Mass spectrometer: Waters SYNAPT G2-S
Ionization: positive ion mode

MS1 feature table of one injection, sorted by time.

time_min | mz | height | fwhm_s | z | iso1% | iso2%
14.47 | 954.727 | 4.8e2 | 5 | - | - | -
14.47 | 955.749 | 3.9e2 | 3 | - | - | -
14.47 | 947.706 | 3.0e2 | 2 | - | - | -
14.47 | 883.703 | 2.7e2 | 1 | - | - | -
14.47 | 261.127 | 2.5e2 | 3 | - | - | -
14.47 | 789.587 | 2.4e2 | 2 | - | - | -
14.47 | 927.696 | 5.3e2 | 2 | - | - | -
14.47 | 327.232 | 2.6e2 | 3 | - | - | -
14.47 | 661.465 | 2.3e2 | 2 | - | - | -
14.48 | 139.124 | 3.1e2 | 11 | - | - | -
14.48 | 792.561 | 2.8e2 | 4 | - | - | -
14.48 | 944.722 | 3.4e2 | 9 | - | - | -
14.48 | 343.295 | 3.0e2 | 4 | - | - | -
14.48 | 790.588 | 2.6e2 | 2 | - | - | -
14.48 | 797.618 | 2.5e2 | 3 | - | - | -
14.49 | 688.155 | 3.8e2 | 11 | - | - | -
14.49 | 790.553 | 3.4e2 | 6 | - | - | -
14.49 | 925.708 | 3.4e2 | 3 | - | - | -
14.49 | 124.025 | 3.1e2 | 4 | - | - | -
14.49 | 941.713 | 2.6e2 | 2 | 1 | 79 | -
14.49 | 912.721 | 2.6e2 | 3 | - | - | -
14.50 | 607.560 | 2.5e2 | 1 | - | - | -
14.50 | 381.252 | 5.5e2 | 3 | - | - | -
14.50 | 393.309 | 4.5e2 | 8 | - | - | -
14.50 | 1131.780 | 3.0e2 | 5 | - | - | -
14.50 | 716.550 | 2.7e2 | 3 | - | - | -
14.50 | 217.105 | 3.6e2 | 2 | - | - | -
14.50 | 262.981 | 3.2e2 | 4 | - | - | -
14.51 | 104.992 | 5.0e2 | 3 | - | - | -
14.51 | 365.108 | 3.6e2 | 4 | - | - | -
14.53 | 339.229 | 2.8e2 | 7 | - | - | -
14.54 | 403.538 | 4.9e2 | 3 | - | - | -
14.56 | 308.091 | 3.5e2 | 5 | - | - | -
